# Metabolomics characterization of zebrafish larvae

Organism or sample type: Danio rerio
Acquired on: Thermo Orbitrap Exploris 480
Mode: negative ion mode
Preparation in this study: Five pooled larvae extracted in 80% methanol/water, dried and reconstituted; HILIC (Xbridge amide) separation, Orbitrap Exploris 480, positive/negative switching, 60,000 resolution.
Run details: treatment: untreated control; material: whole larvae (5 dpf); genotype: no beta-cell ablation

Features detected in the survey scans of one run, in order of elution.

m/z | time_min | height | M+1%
810.309 | 7.63 | 1.5e5 | 147
642.092 | 7.63 | 1.2e5 | -
226.128 | 7.63 | 7.0e4 | -
532.158 | 7.63 | 6.3e4 | -
452.049 | 7.63 | 5.4e4 | -
216.028 | 7.64 | 3.3e5 | -
331.128 | 7.64 | 2.9e5 | -
196.895 | 7.64 | 2.5e5 | -
189.088 | 7.64 | 2.5e5 | 13
217.989 | 7.64 | 1.6e5 | -
397.115 | 7.64 | 1.2e5 | -
389.168 | 7.64 | 1.1e5 | -
170.013 | 7.64 | 1.0e5 | -
381.042 | 7.64 | 7.8e4 | -
232.014 | 7.64 | 7.6e4 | -
156.028 | 7.64 | 6.1e4 | -
96.966 | 7.64 | 5.7e4 | -
123.061 | 7.65 | 4.3e5 | -
180.095 | 7.65 | 4.0e5 | -
439.097 | 7.65 | 3.2e5 | 21
173.009 | 7.65 | 2.7e5 | -
77.029 | 7.65 | 2.7e5 | -
893.844 | 7.65 | 2.3e5 | 167
181.107 | 7.65 | 2.3e5 | -
375.153 | 7.65 | 1.6e5 | -
280.088 | 7.65 | 1.4e5 | -
294.077 | 7.65 | 7.4e4 | -
171.078 | 7.65 | 6.4e4 | -
180.104 | 7.65 | 5.5e4 | -
452.121 | 7.66 | 8.3e4 | -
518.143 | 7.67 | 4.1e5 | 14
164.039 | 7.67 | 3.4e5 | -
365.134 | 7.67 | 2.3e5 | -
109.041 | 7.67 | 2.3e5 | -
175.072 | 7.67 | 1.4e5 | -
115.040 | 7.67 | 1.3e5 | -
892.840 | 7.67 | 8.4e4 | 144
517.140 | 7.67 | 7.6e4 | -
402.165 | 7.69 | 3.1e5 | -
136.024 | 7.69 | 1.5e5 | -
505.118 | 7.69 | 1.2e5 | -
286.081 | 7.70 | 2.9e5 | -
250.050 | 7.70 | 1.7e5 | -
341.109 | 7.70 | 1.5e5 | -
408.206 | 7.70 | 1.3e5 | -
280.995 | 7.70 | 1.2e5 | -
257.091 | 7.70 | 9.5e4 | -
437.102 | 7.70 | 6.7e4 | -
482.102 | 7.70 | 6.5e4 | -
373.209 | 7.70 | 6.2e4 | -
303.051 | 7.70 | 6.2e4 | -
291.131 | 7.71 | 6.3e5 | 10
128.035 | 7.71 | 6.3e5 | 8
438.105 | 7.71 | 3.3e5 | -
146.059 | 7.71 | 2.7e5 | -
313.113 | 7.71 | 2.5e5 | -
125.036 | 7.71 | 2.2e5 | -
265.021 | 7.71 | 2.1e5 | -
134.062 | 7.71 | 1.6e5 | -
312.026 | 7.71 | 1.4e5 | -
329.087 | 7.71 | 1.3e5 | -
323.078 | 7.71 | 1.3e5 | -
191.031 | 7.71 | 1.2e5 | -
403.195 | 7.71 | 1.2e5 | -
298.142 | 7.71 | 9.4e4 | -
213.049 | 7.71 | 8.8e4 | -
301.117 | 7.71 | 8.1e4 | -
378.013 | 7.71 | 8.0e4 | -
98.025 | 7.71 | 7.8e4 | -
151.076 | 7.71 | 7.5e4 | -
84.046 | 7.71 | 6.6e4 | -
401.130 | 7.71 | 6.5e4 | -
150.066 | 7.71 | 6.0e4 | -
487.178 | 7.71 | 5.5e4 | -
97.041 | 7.71 | 5.4e4 | -
109.041 | 7.72 | 3.8e5 | -
151.069 | 7.72 | 2.6e5 | -
220.062 | 7.72 | 1.3e5 | -
182.059 | 7.72 | 1.0e5 | -
229.060 | 7.72 | 9.2e4 | -
335.139 | 7.72 | 8.6e4 | -
101.072 | 7.72 | 7.0e4 | -
426.105 | 7.72 | 6.7e4 | -
336.510 | 7.72 | 6.5e4 | -
339.113 | 7.72 | 5.5e4 | -
157.087 | 7.74 | 7.5e4 | -
383.115 | 7.74 | 5.8e4 | -
145.008 | 7.75 | 1.1e5 | -
255.140 | 7.75 | 1.0e5 | -
211.109 | 7.75 | 8.8e4 | -
416.215 | 7.75 | 6.4e4 | -
265.056 | 7.76 | 2.7e5 | -
272.086 | 7.76 | 1.0e5 | -
256.130 | 7.76 | 6.5e4 | -
287.101 | 7.78 | 4.3e5 | 9
314.112 | 7.78 | 1.4e5 | -
671.271 | 7.78 | 1.1e5 | -
837.847 | 7.78 | 8.6e4 | -
258.039 | 7.78 | 6.2e4 | -
257.070 | 7.78 | 6.1e4 | -
174.088 | 7.79 | 5.2e5 | 7
202.012 | 7.79 | 3.6e5 | -
647.767 | 7.79 | 2.6e5 | -
113.036 | 7.79 | 1.5e5 | -
108.042 | 7.79 | 1.2e5 | -
272.065 | 7.79 | 1.1e5 | -
161.057 | 7.79 | 9.8e4 | -
186.038 | 7.79 | 8.7e4 | -
114.020 | 7.79 | 7.9e4 | -
677.777 | 7.79 | 7.6e4 | -
646.763 | 7.79 | 6.6e4 | -
697.257 | 7.79 | 6.6e4 | -
648.268 | 7.80 | 4.3e5 | -
229.023 | 7.80 | 3.7e5 | -
137.054 | 7.80 | 2.8e5 | -
119.035 | 7.80 | 2.6e5 | -
374.075 | 7.80 | 1.7e5 | -
678.279 | 7.80 | 1.6e5 | -
647.265 | 7.80 | 9.8e4 | -
275.094 | 7.80 | 8.8e4 | -
72.009 | 7.80 | 8.7e4 | -
223.994 | 7.80 | 6.4e4 | -
669.772 | 7.80 | 5.7e4 | -
251.005 | 7.80 | 5.3e4 | -
342.119 | 7.81 | 2.2e5 | 21
166.062 | 7.81 | 6.2e4 | -
240.120 | 7.81 | 5.7e4 | -
222.062 | 7.82 | 2.7e5 | -
120.032 | 7.82 | 2.5e5 | -
784.825 | 7.82 | 8.8e4 | -
96.976 | 7.82 | 8.5e4 | -
384.098 | 7.82 | 8.2e4 | -
239.077 | 7.83 | 1.8e5 | -
81.368 | 7.83 | 6.1e4 | -
277.033 | 7.83 | 5.4e4 | -
111.009 | 7.84 | 2.3e5 | -
761.311 | 7.84 | 1.3e5 | -
188.068 | 7.84 | 9.2e4 | -
753.806 | 7.84 | 9.0e4 | 109
722.797 | 7.84 | 9.0e4 | -
762.315 | 7.86 | 4.0e5 | 10
730.800 | 7.86 | 3.5e5 | -
761.813 | 7.86 | 2.6e5 | 19
780.791 | 7.86 | 2.3e5 | 154
754.806 | 7.86 | 2.0e5 | 147
730.298 | 7.86 | 1.9e5 | -
723.299 | 7.86 | 1.6e5 | -
196.895 | 7.86 | 1.2e5 | -
780.289 | 7.86 | 1.1e5 | -
729.796 | 7.86 | 9.5e4 | -
367.047 | 7.86 | 7.5e4 | -
760.810 | 7.86 | 7.0e4 | -
779.788 | 7.86 | 6.4e4 | -
670.275 | 7.86 | 5.7e4 | -
729.294 | 7.87 | 5.6e4 | -
864.827 | 7.89 | 3.3e5 | 170
104.043 | 7.89 | 1.6e5 | -
176.949 | 7.89 | 1.1e5 | -
836.838 | 7.89 | 6.5e4 | 104
886.850 | 7.89 | 5.3e4 | -
439.086 | 7.90 | 5.3e5 | 13
401.130 | 7.90 | 5.1e5 | 17
814.334 | 7.90 | 4.1e5 | -
384.115 | 7.90 | 3.7e5 | 14
341.109 | 7.90 | 3.5e5 | 14
838.842 | 7.90 | 2.8e5 | 137
161.046 | 7.90 | 2.6e5 | -
845.348 | 7.90 | 2.2e5 | -
863.824 | 7.90 | 1.4e5 | 137
90.706 | 7.90 | 1.3e5 | -
813.331 | 7.90 | 1.3e5 | -
96.976 | 7.90 | 9.3e4 | -
806.834 | 7.90 | 8.7e4 | 153
844.344 | 7.90 | 7.2e4 | 157
863.323 | 7.90 | 6.6e4 | -
812.829 | 7.90 | 6.4e4 | -
893.372 | 7.90 | 5.5e4 | -
845.850 | 7.91 | 4.7e5 | 129
387.114 | 7.91 | 2.9e5 | 16
813.832 | 7.91 | 2.0e5 | -
837.841 | 7.91 | 1.3e5 | 108
496.179 | 7.91 | 8.7e4 | -
888.297 | 7.91 | 6.4e4 | 53
99.009 | 7.91 | 5.8e4 | -
120.032 | 7.92 | 1.8e5 | -
265.075 | 7.92 | 1.1e5 | -
377.085 | 7.92 | 6.6e4 | -
156.997 | 7.94 | 1.9e5 | -
179.038 | 7.94 | 1.5e5 | -
158.939 | 7.94 | 7.5e4 | -
252.039 | 7.95 | 2.4e5 | -
365.051 | 7.95 | 2.0e5 | -
451.126 | 7.95 | 1.5e5 | -
111.009 | 7.95 | 1.5e5 | -
761.757 | 7.95 | 1.4e5 | 62
357.178 | 7.95 | 1.2e5 | 25
174.954 | 7.95 | 1.2e5 | -
252.988 | 7.95 | 1.2e5 | -
270.003 | 7.95 | 1.1e5 | -
318.169 | 7.95 | 8.5e4 | -
